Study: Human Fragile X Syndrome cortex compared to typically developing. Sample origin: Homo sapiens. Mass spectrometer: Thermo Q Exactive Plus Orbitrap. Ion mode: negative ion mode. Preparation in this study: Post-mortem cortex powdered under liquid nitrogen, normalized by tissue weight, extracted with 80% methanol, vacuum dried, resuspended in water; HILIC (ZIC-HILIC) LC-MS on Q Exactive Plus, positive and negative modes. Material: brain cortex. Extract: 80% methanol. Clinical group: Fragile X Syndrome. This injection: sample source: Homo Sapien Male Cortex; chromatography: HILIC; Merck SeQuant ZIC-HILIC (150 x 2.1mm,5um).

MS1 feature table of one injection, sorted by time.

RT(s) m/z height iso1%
185 170.081 5.5e4 -
187 189.038 6.4e4 -
187 122.966 3.5e4 -
187 162.902 3.4e4 -
188 138.066 5.8e4 -
188 611.043 4.7e4 39
188 108.055 3.6e4 -
190 203.001 1.2e5 -
190 220.179 4.6e4 -
190 610.792 3.5e4 28
191 118.058 8.3e4 -
191 145.086 4.3e4 -
191 203.049 3.7e4 -
191 122.032 3.6e4 -
191 279.135 3.6e4 14
192 134.046 2.2e5 7
192 611.294 3.6e4 -
194 176.038 2.1e5 13
194 201.124 1.5e5 -
194 262.019 4.4e4 -
194 248.080 3.7e4 -
195 120.056 2.9e5 -
195 171.067 2.7e5 -
195 131.035 2.6e5 -
195 90.008 2.5e5 -
195 148.051 2.4e5 -
195 118.040 2.3e5 -
195 105.045 2.3e5 -
195 130.040 2.3e5 -
195 121.051 2.3e5 -
195 157.051 2.2e5 -
195 92.024 2.1e5 -
195 87.044 2.0e5 -
195 133.051 2.0e5 -
195 136.051 1.8e5 -
195 159.067 1.8e5 -
195 163.062 1.8e5 -
195 150.066 1.7e5 -
195 116.071 1.6e5 -
195 175.062 1.6e5 -
195 147.067 1.4e5 -
195 122.035 1.4e5 -
195 162.066 1.2e5 -
195 124.051 1.2e5 -
195 172.062 1.0e5 -
195 198.078 1.0e5 -
195 138.066 9.9e4 -
195 189.078 9.8e4 -
195 173.046 9.3e4 -
195 177.077 9.1e4 -
195 93.008 8.0e4 -
195 202.072 7.5e4 -
195 225.089 7.2e4 -
195 146.035 7.0e4 -
195 108.056 6.9e4 -
195 201.077 6.8e4 -
195 184.061 6.6e4 -
195 96.055 6.5e4 -
195 119.024 6.4e4 -
195 99.019 6.4e4 -
195 95.024 6.2e4 -
195 161.082 6.2e4 -
195 134.071 6.1e4 -
195 152.045 5.6e4 -
195 133.040 5.5e4 -
195 135.055 5.3e4 -
195 165.077 5.2e4 -
195 100.039 4.8e4 -
195 123.019 4.5e4 -
195 174.077 4.5e4 -
195 228.089 4.4e4 -
195 146.027 4.3e4 -
195 164.082 4.2e4 -
195 166.061 4.0e4 -
195 136.996 3.8e4 -
195 237.089 3.4e4 -
195 139.050 3.4e4 -
197 114.055 2.4e5 -
197 186.113 5.7e4 -
197 189.131 4.7e4 -
198 230.003 6.5e4 -
198 153.991 5.3e4 -
198 166.065 3.6e4 -
200 198.954 5.7e4 -
201 115.039 9.8e4 -
201 221.093 8.7e4 14
201 182.988 4.7e4 -
203 87.044 2.4e5 -
203 251.995 8.6e4 -
203 213.143 4.2e4 -
204 91.029 1.9e5 -
204 136.051 1.4e5 -
204 124.050 8.0e4 -
204 183.067 5.7e4 -
204 96.959 4.8e4 -
204 146.035 4.6e4 -
204 200.093 4.4e4 -
204 203.093 3.8e4 -
205 110.035 1.0e5 -
207 124.990 1.3e5 -
207 113.034 7.0e4 -
208 102.055 3.9e5 -
208 143.107 2.5e5 -
208 137.035 2.4e5 -
208 90.008 2.4e5 -
208 131.035 2.2e5 -
208 144.056 1.2e5 -
208 189.077 7.1e4 -
208 213.089 6.2e4 -
208 190.073 5.4e4 -
208 116.024 4.9e4 -
208 210.078 4.8e4 -
208 179.038 4.6e4 -
208 134.071 4.1e4 -
208 212.094 4.0e4 -
208 120.019 4.0e4 -
208 174.067 3.7e4 -
208 119.060 3.6e4 -
208 241.084 3.5e4 -
208 140.046 3.5e4 -
208 126.055 3.3e4 -
210 709.019 3.7e4 -
211 87.044 2.8e5 -
214 129.029 1.1e5 -
216 137.035 2.8e5 -
216 258.921 6.3e4 -
216 284.125 3.7e4 -
217 131.035 1.7e5 -
217 152.046 8.3e4 -
217 134.071 5.7e4 -
217 161.082 3.7e4 -
217 292.131 3.6e4 -
217 110.024 3.4e4 -
219 115.075 2.4e5 8
219 231.135 1.5e5 -
220 167.979 9.3e4 -
220 284.089 5.9e4 -
220 180.033 4.4e4 -
221 93.044 1.4e5 -
221 172.957 1.0e5 -
221 234.504 4.9e4 -
221 138.055 3.6e4 -
223 131.035 1.1e5 -
223 145.024 8.3e4 -
223 203.001 4.8e4 -
223 193.036 3.4e4 -
224 137.035 3.6e5 7
224 168.066 9.2e4 -
226 103.039 3.3e5 -
226 73.039 3.7e4 -
227 149.046 1.6e5 -
227 131.035 1.1e5 -
227 105.045 1.1e5 -
227 255.089 1.0e5 -
227 133.051 9.8e4 -
227 159.077 6.1e4 -
227 154.946 5.6e4 -
227 190.073 4.7e4 -
227 165.077 3.5e4 -
227 133.040 3.5e4 -
227 200.093 3.4e4 -
227 146.035 3.4e4 -
229 133.991 3.8e5 -
229 227.140 6.4e4 -
230 114.055 2.4e5 -
230 188.939 3.4e4 -
232 191.082 2.3e5 -
232 181.053 4.1e4 -
232 709.019 3.9e4 -
232 367.070 4.5e4 14
233 131.035 1.4e5 -
233 310.116 7.5e4 -
233 288.157 4.7e4 19
233 210.078 4.6e4 -
233 160.051 4.6e4 -
233 203.093 3.8e4 -
233 233.060 3.8e4 -
233 178.073 3.5e4 -
233 212.093 3.5e4 -
234 210.044 1.0e5 -
236 114.055 2.9e5 -
236 121.028 2.9e5 -
236 143.107 2.2e5 -
236 251.104 1.2e5 -
236 151.012 4.6e4 -
237 132.011 3.5e5 -
237 128.034 2.8e5 -
237 166.050 1.0e5 -
237 118.050 4.1e4 -
239 105.045 7.7e4 -
239 188.111 4.5e4 -
239 186.022 3.9e4 -
239 133.001 3.8e4 -
240 124.050 4.7e4 -
240 71.012 3.3e4 -
242 155.070 4.3e4 -
242 112.016 4.0e4 -
243 252.088 1.3e5 -
243 131.035 7.5e4 -
243 278.115 6.0e4 -
